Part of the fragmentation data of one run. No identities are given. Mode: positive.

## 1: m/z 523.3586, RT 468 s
{"m_z": [523.3526, 521.3760, 521.3047, 93.9286, 151.1091, 287.1252, 279.2577, 229.1855, 217.0595, 105.0363, 139.1553, 240.1201, 366.1714, 520.3508, 310.1950, 498.2947, 203.1332, 483.3471, 319.1268, 439.8010, 195.1416, 309.2932, 355.2665, 405.3686, 99.0627, 213.1636, 195.1082, 313.2640],
 "intensity": [1.000, 0.160, 0.106, 0.104, 0.086, 0.086, 0.085, 0.083, 0.077, 0.075, 0.073, 0.071, 0.067, 0.067, 0.065, 0.065, 0.063, 0.063, 0.062, 0.062, 0.061, 0.061, 0.061, 0.059, 0.058, 0.058, 0.055, 0.054]}

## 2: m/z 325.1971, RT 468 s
{"m_z": [325.1937, 265.2411, 213.1757, 247.2515, 181.1608, 154.1176, 269.1300, 284.2584, 265.2711, 95.0818, 153.1293, 121.0979, 135.1160, 247.2223, 95.0564, 140.1563, 323.2413, 285.2844, 283.2636, 323.1426, 195.1648],
 "intensity": [1.000, 0.144, 0.119, 0.103, 0.099, 0.094, 0.094, 0.083, 0.080, 0.078, 0.071, 0.067, 0.067, 0.067, 0.065, 0.065, 0.058, 0.057, 0.052, 0.046, 0.028]}

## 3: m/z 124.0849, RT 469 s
{"m_z": [124.0877, 98.9587],
 "intensity": [1.000, 0.054]}

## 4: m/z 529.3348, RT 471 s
{"m_z": [251.0525, 269.0631, 325.1285, 486.3698, 195.0612, 455.2649, 325.0999, 223.0425, 149.0591, 269.0203, 326.1310, 251.1266, 213.0814, 485.3534, 509.3752, 245.1449, 117.0709, 273.0970, 341.2937, 381.1733, 270.0494, 510.3539, 353.1876, 197.0252, 353.1472, 382.1561, 197.0594, 295.2149],
 "intensity": [1.000, 0.625, 0.487, 0.306, 0.304, 0.248, 0.242, 0.238, 0.226, 0.219, 0.209, 0.184, 0.182, 0.176, 0.168, 0.159, 0.155, 0.153, 0.153, 0.145, 0.139, 0.139, 0.128, 0.126, 0.124, 0.120, 0.118, 0.116]}

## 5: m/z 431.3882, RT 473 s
{"m_z": [413.3666, 431.3829, 414.3729, 395.3634, 109.1008, 255.2110, 429.3254, 213.1664, 191.1396, 177.1241, 429.2654, 193.1945, 273.2714, 231.1608, 241.1953, 95.0879, 135.0800, 177.1649, 161.1040, 158.1066, 105.0726, 415.3462, 413.2330, 413.2612, 121.0426, 325.2983, 137.1313, 145.1062],
 "intensity": [1.000, 0.760, 0.638, 0.442, 0.242, 0.195, 0.185, 0.173, 0.171, 0.164, 0.164, 0.156, 0.146, 0.144, 0.142, 0.136, 0.136, 0.133, 0.124, 0.122, 0.120, 0.120, 0.118, 0.116, 0.115, 0.115, 0.113, 0.113]}

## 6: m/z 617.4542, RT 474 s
{"m_z": [617.4564, 615.4128, 317.1700, 614.4396, 599.4006, 599.4470, 615.6553, 333.1651, 465.2811, 169.1093, 370.2178, 459.2629, 221.0825, 238.9993, 614.5052, 117.0815, 191.1226, 307.1758, 321.1938, 602.5830, 189.1119, 115.0787, 339.1315, 578.4100, 267.0867, 269.1194, 211.0921, 222.1412],
 "intensity": [1.000, 0.429, 0.247, 0.111, 0.108, 0.102, 0.089, 0.084, 0.077, 0.076, 0.076, 0.075, 0.073, 0.072, 0.072, 0.071, 0.070, 0.068, 0.068, 0.068, 0.066, 0.064, 0.061, 0.059, 0.058, 0.058, 0.057, 0.057]}

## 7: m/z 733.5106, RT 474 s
{"m_z": [733.5139, 731.4587, 730.5193, 731.5075, 729.5405, 337.0754, 274.2293, 283.2661, 477.2510, 731.5659, 415.2521, 243.1070, 283.0964, 405.1643, 731.8004, 140.0637, 395.1592, 109.1092, 366.1458, 309.2284, 305.1187, 393.2067, 181.0306, 184.0606, 261.1694, 337.1068, 417.2512, 298.2751],
 "intensity": [1.000, 0.080, 0.060, 0.057, 0.052, 0.049, 0.045, 0.042, 0.042, 0.041, 0.039, 0.039, 0.038, 0.036, 0.034, 0.033, 0.033, 0.032, 0.031, 0.031, 0.030, 0.030, 0.029, 0.029, 0.028, 0.028, 0.028, 0.026]}

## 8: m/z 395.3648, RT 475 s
{"m_z": [395.3605, 159.1134, 297.2365, 393.2877, 377.1810, 96.0498, 215.1519, 289.2874, 321.2918, 145.0743, 336.9831, 247.2467, 263.2724, 213.1773, 184.9961, 176.1319, 195.1055, 193.1987, 201.1649, 287.2785, 191.8532, 283.2368, 311.2665, 303.2665, 177.1607, 185.1305, 256.2113, 262.2168],
 "intensity": [1.000, 0.227, 0.161, 0.161, 0.149, 0.147, 0.145, 0.138, 0.138, 0.134, 0.132, 0.124, 0.124, 0.118, 0.116, 0.112, 0.107, 0.103, 0.103, 0.103, 0.099, 0.097, 0.095, 0.093, 0.083, 0.083, 0.083, 0.083]}

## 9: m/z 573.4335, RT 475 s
{"m_z": [573.4297, 365.1444, 337.0849, 455.3729, 455.3113, 366.1394, 389.3858, 237.0014, 337.1133, 529.2841, 173.1223, 571.4341, 395.2073, 445.3062, 261.1129, 157.1028, 328.2279, 555.3269, 309.1761, 571.4006, 269.0671, 239.1753, 511.4477, 187.1390, 242.1786, 566.0482, 383.2803, 552.4713],
 "intensity": [1.000, 0.156, 0.102, 0.097, 0.092, 0.082, 0.080, 0.077, 0.077, 0.076, 0.072, 0.069, 0.063, 0.061, 0.059, 0.058, 0.055, 0.054, 0.052, 0.052, 0.051, 0.049, 0.049, 0.048, 0.046, 0.046, 0.045, 0.045]}

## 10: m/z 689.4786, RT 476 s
{"m_z": [689.4777, 687.4919, 687.3653, 133.0883, 127.1123, 465.2484, 313.1845, 349.1740, 327.2860, 338.0921, 99.0809, 669.5422, 687.4105, 326.2405, 194.0813, 265.1348, 546.3234, 334.0599, 477.3242, 433.2446, 503.3280, 351.0594, 103.0742, 107.0798, 92.8759, 548.5269, 673.5258, 279.1268],
 "intensity": [1.000, 0.077, 0.047, 0.042, 0.041, 0.036, 0.033, 0.033, 0.031, 0.030, 0.028, 0.028, 0.028, 0.027, 0.026, 0.026, 0.026, 0.026, 0.025, 0.025, 0.025, 0.023, 0.023, 0.023, 0.021, 0.021, 0.021, 0.021]}

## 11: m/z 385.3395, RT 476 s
{"m_z": [367.3271, 161.1257, 259.2366, 368.3285, 383.3130, 214.1629, 213.1464, 121.0968, 159.1110, 219.2185, 227.1775, 135.1083, 241.1931, 311.2714, 213.1238, 255.2182, 188.1519, 365.3262, 232.1683, 163.1463, 95.0762, 151.1512, 220.2132, 158.1030, 163.0842, 215.1512, 325.2861, 202.1690],
 "intensity": [1.000, 0.395, 0.302, 0.294, 0.257, 0.228, 0.213, 0.207, 0.205, 0.199, 0.186, 0.184, 0.172, 0.157, 0.151, 0.151, 0.147, 0.141, 0.137, 0.133, 0.132, 0.128, 0.126, 0.120, 0.120, 0.116, 0.116, 0.112]}

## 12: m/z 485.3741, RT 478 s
{"m_z": [485.3798, 483.3653, 96.0885, 313.2886, 277.2040, 125.0997, 111.0402, 483.4337, 453.3828, 469.3257, 442.3153, 327.2402, 97.0301, 227.1169, 451.2581, 482.4137, 181.1202, 227.1962, 230.1272, 311.9176, 446.0425, 465.3781, 480.1738, 482.3505, 369.2639, 393.3543, 401.3736, 483.3102],
 "intensity": [1.000, 0.051, 0.048, 0.047, 0.042, 0.039, 0.039, 0.034, 0.033, 0.032, 0.030, 0.026, 0.026, 0.026, 0.025, 0.025, 0.024, 0.024, 0.024, 0.021, 0.021, 0.021, 0.020, 0.020, 0.019, 0.018, 0.018, 0.017]}

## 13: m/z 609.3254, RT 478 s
{"m_z": [609.3210, 607.3306, 407.2007, 554.2741, 551.2790, 183.1126, 607.4144, 189.1646, 554.2325, 293.2038, 279.2226, 553.2416, 451.2221, 296.2710, 461.3853, 175.1237, 537.2540, 291.1470, 391.2071, 606.4554, 532.3008, 119.0855, 342.0887, 391.3361, 395.1685, 323.1410, 417.1931, 549.3629],
 "intensity": [1.000, 0.375, 0.117, 0.098, 0.087, 0.078, 0.077, 0.075, 0.073, 0.071, 0.068, 0.064, 0.060, 0.058, 0.057, 0.054, 0.053, 0.052, 0.052, 0.052, 0.051, 0.048, 0.048, 0.047, 0.047, 0.046, 0.046, 0.044]}

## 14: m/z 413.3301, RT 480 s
{"m_z": [411.3100, 411.2788, 189.1657, 216.1899, 157.0982, 411.2520, 325.2538, 175.1497, 95.0633, 303.2290, 395.3654, 115.0321, 177.1609, 411.3509, 276.2668, 356.2312, 395.3094, 215.1050, 396.2958, 193.1172, 175.1282, 394.3810, 398.2961, 369.2701, 398.3422, 324.3375, 336.2989, 397.3365],
 "intensity": [1.000, 0.318, 0.313, 0.305, 0.296, 0.292, 0.279, 0.236, 0.227, 0.215, 0.215, 0.206, 0.197, 0.197, 0.185, 0.180, 0.176, 0.172, 0.172, 0.163, 0.155, 0.150, 0.150, 0.137, 0.133, 0.124, 0.112, 0.103]}

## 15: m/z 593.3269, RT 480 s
{"m_z": [593.3252, 283.2616, 537.2653, 591.4290, 391.2118, 591.3574, 279.2220, 482.2107, 361.1274, 445.2806, 140.0728, 167.0341, 269.2153, 177.1616, 437.2198, 393.2029, 539.2789, 371.2928, 153.0224, 590.3834, 295.0706, 577.4983, 297.0712, 262.0862, 481.1938, 222.1473, 205.0659, 323.1503],
 "intensity": [1.000, 0.112, 0.112, 0.081, 0.054, 0.047, 0.047, 0.046, 0.042, 0.038, 0.036, 0.036, 0.034, 0.034, 0.033, 0.033, 0.033, 0.032, 0.031, 0.031, 0.031, 0.031, 0.030, 0.029, 0.029, 0.028, 0.028, 0.028]}

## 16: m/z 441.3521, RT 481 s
{"m_z": [439.3656, 425.3240, 193.1589, 439.3181, 204.1453, 403.3834, 426.3516, 97.0979, 423.3838, 423.3383, 383.0422, 286.1892, 187.1442, 203.1460, 425.2198, 403.2583, 256.1102, 289.2036, 421.3150, 177.1502, 383.3190, 403.3186, 135.1228, 248.2063, 169.0981, 249.1717, 111.1165, 263.1620],
 "intensity": [1.000, 0.914, 0.698, 0.664, 0.603, 0.595, 0.595, 0.535, 0.526, 0.517, 0.509, 0.491, 0.483, 0.457, 0.457, 0.431, 0.422, 0.422, 0.422, 0.414, 0.414, 0.396, 0.371, 0.371, 0.353, 0.345, 0.336, 0.328]}

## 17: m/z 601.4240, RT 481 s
{"m_z": [601.4249, 599.4554, 509.2769, 599.3723, 406.7144, 519.2313, 261.0974, 381.3031, 155.1109, 279.0810, 135.0831, 187.0217, 251.1747, 580.5656, 266.9727, 269.0286, 118.0858, 305.1054, 157.0825, 142.8856, 213.1224, 512.3167, 257.2047, 259.0302, 262.1340, 345.1772, 409.1835, 279.0220],
 "intensity": [1.000, 0.083, 0.036, 0.036, 0.034, 0.033, 0.031, 0.029, 0.029, 0.029, 0.028, 0.028, 0.028, 0.027, 0.026, 0.025, 0.025, 0.024, 0.023, 0.023, 0.022, 0.022, 0.022, 0.022, 0.022, 0.022, 0.022, 0.021]}

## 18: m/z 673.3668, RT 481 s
{"m_z": [673.3766, 407.2022, 408.2038, 670.4546, 469.1550, 277.0560, 543.2377, 95.0810, 671.4672, 189.1037, 343.1472, 111.0484, 385.2062, 259.0257, 669.9637, 289.1547, 617.2895, 557.3257, 164.0727, 407.1035, 334.1249, 234.1221, 583.3890, 670.9543, 379.1373, 444.1611, 487.1967, 101.0656],
 "intensity": [1.000, 0.357, 0.134, 0.103, 0.090, 0.089, 0.085, 0.081, 0.081, 0.068, 0.068, 0.067, 0.067, 0.066, 0.066, 0.064, 0.062, 0.060, 0.059, 0.059, 0.058, 0.057, 0.057, 0.057, 0.056, 0.056, 0.056, 0.055]}

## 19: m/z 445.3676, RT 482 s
{"m_z": [445.3618, 259.0341, 443.3219, 107.0830, 390.1612, 273.1907, 409.3559, 157.0961, 149.0891, 361.3043, 184.1224, 241.1496, 398.3519, 163.0825, 259.1581, 425.3496, 256.1481, 365.2308, 235.1051, 403.2563, 137.1347, 233.0888, 333.1124, 200.1580, 213.1583, 236.1625, 101.0416, 284.2231],
 "intensity": [1.000, 0.308, 0.299, 0.201, 0.186, 0.180, 0.177, 0.174, 0.169, 0.169, 0.163, 0.160, 0.157, 0.154, 0.154, 0.154, 0.148, 0.145, 0.142, 0.140, 0.137, 0.137, 0.137, 0.134, 0.134, 0.131, 0.128, 0.128]}

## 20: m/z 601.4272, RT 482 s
{"m_z": [601.4324, 599.4507, 599.3641, 599.4040, 261.0973, 189.0811, 511.2988, 582.5213, 598.4174, 277.0653, 249.0968, 159.0738, 228.1568, 598.3736, 227.0651, 113.0604, 277.2029, 326.2763, 191.0703, 265.0172, 179.0659, 291.1583, 511.2357, 261.1278, 580.4836, 279.0831, 393.3584, 421.3242],
 "intensity": [1.000, 0.496, 0.415, 0.348, 0.326, 0.296, 0.281, 0.267, 0.263, 0.252, 0.226, 0.215, 0.215, 0.211, 0.204, 0.200, 0.193, 0.193, 0.189, 0.189, 0.170, 0.170, 0.170, 0.163, 0.163, 0.159, 0.159, 0.159]}

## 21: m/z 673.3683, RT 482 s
{"m_z": [673.3680, 407.2104, 669.9177, 659.4534, 214.1369, 255.1475, 671.3395, 372.2570, 499.3175, 468.3902, 214.1582, 275.0629, 229.0324, 199.1108, 233.1938, 235.0338, 463.3654, 515.3223, 175.1354, 227.2024, 484.3513, 487.0117, 306.0426, 441.3192, 483.0629, 305.0756, 407.1208, 455.3286],
 "intensity": [1.000, 0.575, 0.403, 0.350, 0.345, 0.341, 0.310, 0.305, 0.292, 0.279, 0.274, 0.274, 0.270, 0.261, 0.252, 0.252, 0.248, 0.243, 0.234, 0.234, 0.234, 0.226, 0.221, 0.221, 0.212, 0.203, 0.203, 0.203]}

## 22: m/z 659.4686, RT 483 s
{"m_z": [659.4686, 401.1968, 277.0779, 213.1061, 189.1097, 383.2025, 227.1276, 401.2314, 305.0547, 639.4446, 277.0523, 484.3826, 509.2102, 509.2638, 640.4197, 249.0651, 510.2697, 657.4621, 483.3733, 379.1205, 245.1157, 305.1082, 380.1482, 171.1136, 171.1457, 469.3524, 435.1893, 115.0710],
 "intensity": [1.000, 0.344, 0.338, 0.304, 0.292, 0.290, 0.279, 0.273, 0.263, 0.256, 0.202, 0.177, 0.173, 0.173, 0.162, 0.153, 0.142, 0.142, 0.131, 0.123, 0.118, 0.118, 0.117, 0.112, 0.112, 0.109, 0.107, 0.106]}

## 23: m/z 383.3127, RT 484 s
{"m_z": [383.3144, 183.1745, 109.1026, 97.0969, 184.1725, 363.3279, 181.1555, 127.1146, 83.0833, 301.1801, 340.1679, 199.1188, 366.3303, 338.3239, 136.0799, 265.2556, 287.2223, 131.0714, 367.3356, 105.0698, 312.1136, 381.4154, 253.2123, 263.2213, 381.1307, 368.3276, 381.2415],
 "intensity": [1.000, 0.126, 0.054, 0.044, 0.041, 0.038, 0.037, 0.035, 0.029, 0.027, 0.025, 0.024, 0.024, 0.023, 0.022, 0.020, 0.020, 0.019, 0.019, 0.017, 0.017, 0.016, 0.014, 0.014, 0.011, 0.007, 0.005]}

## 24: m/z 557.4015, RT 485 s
{"m_z": [555.4233, 557.3987, 554.3689, 555.3541, 191.1808, 355.2146, 423.3719, 203.1366, 197.1561, 313.2357, 124.0805, 399.2742, 180.1398, 164.0651, 538.4649, 355.2762, 307.2620, 81.0629, 277.2060, 241.1878, 228.0240, 209.1199, 323.2420, 255.1748, 335.2134, 353.2773, 421.3165, 539.3738],
 "intensity": [1.000, 0.905, 0.297, 0.282, 0.278, 0.245, 0.231, 0.216, 0.209, 0.205, 0.198, 0.190, 0.179, 0.165, 0.165, 0.161, 0.146, 0.143, 0.139, 0.135, 0.132, 0.128, 0.128, 0.121, 0.121, 0.121, 0.121, 0.121]}

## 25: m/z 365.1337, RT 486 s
{"m_z": [365.1309, 312.2059, 243.0909, 260.0864, 363.3272, 184.0655, 259.1967, 181.0826, 349.3286, 139.1176],
 "intensity": [1.000, 0.047, 0.042, 0.036, 0.036, 0.034, 0.031, 0.025, 0.018, 0.012]}

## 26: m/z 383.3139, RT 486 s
{"m_z": [383.3117, 183.1694, 229.1419, 338.3504, 381.3191, 273.1966, 367.3447, 308.0565, 368.3740, 127.1101, 191.1349, 311.2552, 289.2804, 261.1824, 99.0803, 219.2019],
 "intensity": [1.000, 0.206, 0.093, 0.091, 0.091, 0.083, 0.075, 0.063, 0.063, 0.060, 0.060, 0.060, 0.055, 0.053, 0.038, 0.036]}

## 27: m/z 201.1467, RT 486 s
{"m_z": [201.1454, 145.1220],
 "intensity": [1.000, 0.404]}

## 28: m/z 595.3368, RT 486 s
{"m_z": [595.3413, 593.3918, 593.4411, 171.1373, 85.1022, 438.3462, 299.1584, 465.3867, 293.1740, 405.2440, 416.2376, 137.0568, 593.5620, 280.2006, 301.0469, 422.3871, 336.2855, 295.1387, 305.2078, 593.6222, 430.2899, 177.1185, 279.1204, 141.0441, 264.2469, 195.0474, 215.1825, 241.1928],
 "intensity": [1.000, 0.131, 0.112, 0.099, 0.087, 0.087, 0.085, 0.085, 0.078, 0.078, 0.077, 0.076, 0.076, 0.073, 0.070, 0.070, 0.069, 0.066, 0.066, 0.065, 0.064, 0.062, 0.062, 0.061, 0.061, 0.057, 0.057, 0.057]}

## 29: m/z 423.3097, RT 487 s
{"m_z": [423.3146, 421.3384, 229.1598, 258.1911, 157.0912, 321.0650, 171.1195, 271.1915, 225.1665, 257.2060, 162.9688, 209.1208, 421.3062, 147.1211, 161.1351, 186.1277, 111.1080, 229.1812, 180.9907, 119.0883, 203.1694, 239.1715, 243.1479, 254.9271, 231.2043, 149.0554, 383.2475, 405.3431],
 "intensity": [1.000, 0.110, 0.086, 0.082, 0.078, 0.075, 0.073, 0.073, 0.072, 0.064, 0.063, 0.063, 0.062, 0.060, 0.058, 0.057, 0.056, 0.055, 0.052, 0.051, 0.050, 0.050, 0.050, 0.049, 0.046, 0.045, 0.044, 0.040]}

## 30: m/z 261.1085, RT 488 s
{"m_z": [261.1091, 261.1953, 261.2590, 259.9704],
 "intensity": [1.000, 0.081, 0.069, 0.017]}

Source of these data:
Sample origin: Homo sapiens
Acquired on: maXis
Method: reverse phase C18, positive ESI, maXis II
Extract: 80% methanol
Material: skin swab
Clinical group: deceased
Treatment: decomposition of donor body outdoors
Dataset: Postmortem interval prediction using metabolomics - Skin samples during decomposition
